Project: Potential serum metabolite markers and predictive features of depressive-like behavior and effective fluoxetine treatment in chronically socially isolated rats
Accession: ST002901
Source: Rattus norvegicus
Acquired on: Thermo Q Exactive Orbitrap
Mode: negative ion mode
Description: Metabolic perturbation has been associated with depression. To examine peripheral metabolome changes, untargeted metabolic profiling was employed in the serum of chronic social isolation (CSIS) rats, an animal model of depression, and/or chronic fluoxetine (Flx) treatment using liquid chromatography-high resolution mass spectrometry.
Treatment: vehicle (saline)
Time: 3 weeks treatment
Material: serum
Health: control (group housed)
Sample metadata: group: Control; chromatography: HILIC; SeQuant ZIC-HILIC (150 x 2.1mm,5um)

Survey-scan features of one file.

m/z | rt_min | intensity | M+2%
171.9873 | 15.45 | 9.7e3 | -
122.8996 | 15.45 | 9.3e3 | -
94.9815 | 15.45 | 9.0e3 | -
128.9342 | 15.50 | 2.0e5 | -
257.1257 | 15.50 | 5.8e4 | -
119.9482 | 15.50 | 5.5e4 | -
213.0999 | 15.50 | 2.9e4 | -
211.9141 | 15.50 | 2.3e4 | -
258.1820 | 15.50 | 1.3e4 | -
122.0342 | 15.50 | 1.1e4 | -
340.9601 | 15.50 | 9.8e3 | -
100.9344 | 15.50 | 8.2e3 | -
175.0257 | 15.50 | 8.2e3 | -
286.1884 | 15.55 | 3.6e4 | -
166.0630 | 15.55 | 2.0e4 | -
127.9406 | 15.55 | 1.0e4 | -
218.9826 | 15.55 | 1.0e4 | -
89.0018 | 15.61 | 5.9e4 | -
200.1412 | 15.61 | 1.0e4 | -
132.8691 | 15.66 | 3.5e5 | -
302.1469 | 15.66 | 2.3e5 | -
244.1303 | 15.66 | 8.2e4 | -
284.1615 | 15.66 | 3.3e4 | -
121.9453 | 15.66 | 2.1e4 | -
180.9183 | 15.72 | 2.1e4 | -
115.0221 | 15.72 | 1.7e4 | -
232.9755 | 15.72 | 1.0e4 | -
147.9414 | 15.72 | 8.8e3 | -
172.1101 | 15.77 | 2.5e5 | -
145.0994 | 15.77 | 7.5e4 | -
126.8823 | 15.77 | 4.0e4 | -
352.8535 | 15.77 | 3.0e4 | -
191.9293 | 15.77 | 1.5e4 | -
241.9164 | 15.77 | 1.0e4 | -
128.0542 | 15.77 | 9.7e3 | -
129.0570 | 15.83 | 3.8e5 | -
126.9372 | 15.83 | 3.7e5 | -
162.8401 | 15.83 | 3.3e5 | -
160.8430 | 15.83 | 3.1e5 | -
71.0139 | 15.83 | 1.2e5 | -
164.8370 | 15.83 | 9.2e4 | -
215.0334 | 15.83 | 8.0e4 | -
187.8617 | 15.83 | 7.2e4 | -
178.9212 | 15.83 | 6.4e4 | -
189.8589 | 15.83 | 5.7e4 | -
201.1253 | 15.83 | 5.3e4 | -
242.0521 | 15.83 | 5.3e4 | -
89.0342 | 15.83 | 4.4e4 | -
170.8718 | 15.83 | 3.1e4 | -
214.8977 | 15.83 | 3.0e4 | -
297.1202 | 15.83 | 2.9e4 | -
158.8477 | 15.83 | 2.5e4 | -
159.8797 | 15.83 | 2.2e4 | -
216.8945 | 15.83 | 2.2e4 | -
186.9303 | 15.83 | 1.6e4 | -
141.8692 | 15.83 | 1.4e4 | -
254.9169 | 15.83 | 1.4e4 | -
161.8768 | 15.83 | 1.3e4 | -
166.8340 | 15.83 | 1.3e4 | -
316.9475 | 15.83 | 1.2e4 | -
183.8491 | 15.83 | 1.1e4 | -
230.1147 | 15.83 | 1.1e4 | -
224.0416 | 15.83 | 8.4e3 | -
203.1044 | 15.88 | 1.0e5 | -
89.0473 | 15.88 | 8.4e4 | -
98.9567 | 15.88 | 4.5e4 | -
187.9426 | 15.88 | 2.4e4 | -
164.9483 | 15.88 | 2.4e4 | -
196.8854 | 15.88 | 1.5e4 | -
233.9305 | 15.88 | 1.2e4 | -
63.9925 | 15.88 | 1.1e4 | -
77.0155 | 15.88 | 1.1e4 | -
229.9373 | 15.88 | 9.9e3 | -
152.0364 | 15.88 | 9.7e3 | -
181.9386 | 15.88 | 8.7e3 | -
235.9539 | 15.88 | 8.4e3 | -
187.1208 | 15.94 | 4.5e5 | -
274.1408 | 15.94 | 3.9e5 | -
129.0206 | 15.94 | 3.9e4 | -
296.1226 | 15.94 | 3.2e4 | -
255.1077 | 15.94 | 2.3e4 | -
114.9912 | 15.94 | 1.5e4 | -
121.0056 | 15.94 | 1.2e4 | -
84.9436 | 15.94 | 1.1e4 | -
159.1037 | 15.94 | 1.0e4 | -
140.0113 | 15.94 | 8.4e3 | -
75.0089 | 15.99 | 4.2e5 | -
126.9372 | 15.99 | 3.5e5 | -
73.9707 | 15.99 | 1.1e5 | -
139.0049 | 15.99 | 9.8e3 | -
188.0571 | 15.99 | 9.3e3 | -
137.0362 | 16.05 | 7.4e4 | -
136.0524 | 16.05 | 5.3e4 | -
232.9320 | 16.05 | 1.6e4 | -
123.9477 | 16.05 | 1.1e4 | -
154.0718 | 16.10 | 1.1e5 | -
89.0026 | 16.10 | 8.9e4 | -
274.0115 | 16.10 | 6.9e4 | -
284.0025 | 16.10 | 2.9e4 | -
255.9874 | 16.10 | 1.4e4 | -
